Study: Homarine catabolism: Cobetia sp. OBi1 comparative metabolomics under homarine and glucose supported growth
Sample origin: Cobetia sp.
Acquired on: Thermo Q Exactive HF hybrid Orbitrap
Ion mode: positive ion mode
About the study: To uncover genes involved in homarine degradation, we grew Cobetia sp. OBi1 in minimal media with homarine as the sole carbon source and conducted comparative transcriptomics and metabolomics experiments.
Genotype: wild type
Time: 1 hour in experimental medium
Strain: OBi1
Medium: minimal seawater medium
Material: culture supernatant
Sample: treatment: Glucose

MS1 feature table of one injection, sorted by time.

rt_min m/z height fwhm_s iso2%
9.04 352.260 2.3e4 19 -
9.04 152.071 2.3e4 17 -
9.04 140.107 2.2e4 19 -
9.06 123.081 2.7e4 33 -
9.06 198.124 2.6e4 11 -
9.06 340.349 2.2e4 16 -
9.07 256.105 2.8e4 32 -
9.07 129.077 2.3e4 32 -
9.07 294.206 2.3e4 11 -
9.07 680.480 2.1e4 18 -
9.09 173.129 3.4e4 113 -
9.09 141.955 2.5e4 15 -
9.09 167.093 2.3e4 28 -
9.09 371.327 2.1e4 18 -
9.09 263.092 2.1e4 17 -
9.10 289.176 2.3e4 10 -
9.12 380.054 2.2e4 9 -
9.12 500.191 2.0e4 14 -
9.12 208.935 1.9e4 11 -
9.13 102.034 2.8e4 30 -
9.13 193.082 2.7e4 12 -
9.13 144.928 2.5e4 10 -
9.13 251.985 2.4e4 51 -
9.13 326.175 2.3e4 6 -
9.13 115.095 2.3e4 14 -
9.15 150.027 8.4e4 388 -
9.15 277.083 4.2e4 44 -
9.15 119.046 2.9e4 13 -
9.15 316.189 2.4e4 15 -
9.15 130.061 2.1e4 16 -
9.15 708.512 1.7e4 6 -
9.16 136.062 2.9e4 54 -
9.16 240.121 2.5e4 9 -
9.16 168.066 2.5e4 17 -
9.16 266.100 1.8e4 6 -
9.16 207.124 1.8e4 5 -
9.18 356.881 2.0e4 6 -
9.18 371.093 1.8e4 12 -
9.18 469.939 1.8e4 13 -
9.18 147.076 1.7e4 8 -
9.20 105.045 6.1e4 28 -
9.20 299.044 4.2e4 18 -
9.20 170.118 2.4e4 13 -
9.20 246.243 2.3e4 12 -
9.20 60.067 2.2e4 4 -
9.20 128.071 2.2e4 49 -
9.21 130.048 1.4e5 5 -
9.21 235.081 4.3e4 22 -
9.21 231.077 2.3e4 17 -
9.21 142.004 1.9e4 14 -
9.21 111.081 1.8e4 18 -
9.23 262.092 1.4e5 177 -
9.23 245.186 1.3e5 16 -
9.23 460.269 1.7e4 6 -
9.24 168.077 3.8e4 16 -
9.24 521.169 2.4e4 10 -
9.26 314.147 2.8e4 53 -
9.26 552.871 1.8e4 5 -
9.29 241.004 2.3e4 13 -
9.29 127.062 2.2e4 13 -
9.29 82.053 2.1e4 25 -
9.30 68.050 4.6e4 5 -
9.30 84.058 2.6e4 24 -
9.32 106.053 4.9e4 19 -
9.32 391.961 3.7e4 39 -
9.32 95.019 3.3e4 60 -
9.33 229.073 2.2e4 23 -
9.35 91.030 1.2e5 243 -
9.35 147.040 7.3e4 7 -
9.35 68.050 5.8e4 4 -
9.35 115.051 5.2e4 22 -
9.35 162.076 4.7e4 13 -
9.35 396.916 4.3e4 26 -
9.35 65.027 3.8e4 5 -
9.35 180.045 3.8e4 37 -
9.35 166.059 3.6e4 28 -
9.35 95.086 3.0e4 31 -
9.36 60.058 1.4e5 14 -
9.36 263.084 9.9e4 89 -
9.36 171.074 6.6e4 13 -
9.36 267.002 5.2e4 16 -
9.36 227.407 4.7e4 8 -
9.36 77.039 3.5e4 14 -
9.36 272.143 3.1e4 16 -
9.36 198.124 2.7e4 13 -
9.38 240.065 1.2e5 13 -
9.38 132.043 7.4e4 15 -
9.38 98.061 4.3e4 7 -
9.38 225.074 3.9e4 11 -
9.38 244.191 3.8e4 14 -
9.38 185.092 3.5e4 7 -
9.39 412.109 2.9e4 10 -
9.41 87.056 1.0e5 162 -
9.41 174.011 9.6e4 15 -
9.41 270.149 3.9e4 77 -
9.42 105.045 7.8e4 12 -
9.42 396.395 6.2e4 79 -
9.44 219.134 1.2e5 13 -
9.44 245.021 1.1e5 13 -
9.44 358.202 5.3e4 13 -
9.44 129.041 4.2e4 16 -
9.44 113.046 3.2e4 8 -
9.45 125.082 1.1e5 175 -
9.45 252.144 7.9e4 11 -
9.45 143.208 6.7e4 15 -
9.45 227.403 6.4e4 9 -
9.45 189.124 5.4e4 16 -
9.45 242.223 5.1e4 60 -
9.45 240.104 5.1e4 17 -
9.47 142.639 1.0e5 11 -
9.47 143.526 1.0e5 12 -
9.47 261.121 7.4e4 68 -
9.47 229.199 3.7e4 20 -
9.48 68.050 1.2e5 12 -
9.48 84.064 1.1e5 4 -
9.48 278.066 7.6e4 25 -
9.48 238.108 5.8e4 11 -
9.48 249.103 4.5e4 10 -
9.48 217.108 3.6e4 18 -
9.48 105.068 2.5e4 22 -
9.50 302.115 1.3e5 87 -
9.50 203.103 1.0e5 14 -
9.50 102.056 6.3e4 9 -
9.50 215.088 5.6e4 27 -
9.50 171.092 5.3e4 9 -
9.50 185.092 5.2e4 8 -
9.50 228.233 5.0e4 223 -
9.50 124.076 4.4e4 10 -
9.50 415.212 3.5e4 15 -
9.51 392.288 7.0e4 32 -
9.51 298.163 6.4e4 8 -
9.51 136.022 6.1e4 15 -
9.53 139.058 7.8e4 6 -
9.53 98.084 7.5e4 14 -
9.53 227.406 5.3e4 6 -
9.53 161.096 4.5e4 8 -
9.53 142.080 4.2e4 26 -
9.53 66.035 4.0e4 22 -
9.55 184.181 5.6e4 12 -
9.55 143.155 4.3e4 9 -
9.55 141.139 3.6e4 8 -
9.55 160.108 3.3e4 12 -
9.55 216.095 3.2e4 9 -
9.56 159.077 4.5e4 15 -
9.56 219.048 2.8e4 19 -
9.58 135.077 2.6e4 19 -
9.59 151.062 8.8e4 16 -
9.59 105.045 7.6e4 70 -
9.59 226.180 4.7e4 62 -
9.59 420.332 2.9e4 52 -
9.61 164.137 3.2e4 9 -
9.61 123.081 3.1e4 6 -
9.61 343.173 2.1e4 6 -
9.62 680.481 2.8e4 7 -
9.62 134.072 2.1e4 100 -
9.62 87.064 2.1e4 46 -
9.64 125.091 2.5e4 216 -
9.64 358.165 2.0e4 11 -
9.64 121.069 2.0e4 10 -
9.65 127.062 2.2e4 49 -
9.65 84.081 2.1e4 32 -
9.65 286.249 1.8e4 21 -
9.67 206.103 4.4e4 8 -
9.67 130.087 3.9e4 76 -
9.67 399.109 3.3e4 39 -
9.67 432.239 2.8e4 55 -
9.67 274.996 2.4e4 8 -
9.68 236.074 4.2e4 90 -
9.68 162.113 4.2e4 17 -
9.68 315.301 3.7e4 44 -
9.68 288.290 3.5e4 19 -
9.68 121.029 3.0e4 136 -
9.68 352.260 2.2e4 25 -
9.70 128.057 1.1e5 17 -
9.70 160.133 3.2e4 14 -
9.70 184.064 3.1e4 17 -
9.70 191.111 2.5e4 39 -
9.70 167.093 2.1e4 6 -
9.71 163.098 2.9e4 50 -
9.71 182.082 2.1e4 15 -
9.73 195.122 2.4e4 91 -
9.73 193.134 2.2e4 22 -
9.73 375.156 2.0e4 10 -
9.73 135.055 1.8e4 9 -
9.73 129.139 1.7e4 8 -
9.76 414.120 4.6e4 21 -
9.76 371.327 2.3e4 16 -
9.76 316.285 2.0e4 13 -
9.76 256.105 2.0e4 17 -
9.78 140.034 4.0e4 10 -
9.78 120.056 3.0e4 9 -
9.78 355.369 1.7e4 8 -
9.79 227.212 2.9e4 94 -
9.79 187.127 2.6e4 20 -
9.79 126.078 2.5e4 15 -
9.79 112.040 2.1e4 13 -
9.79 113.060 2.0e4 26 -
9.79 145.986 1.9e4 10 -
9.79 475.298 1.9e4 7 -
9.79 134.097 1.9e4 18 -
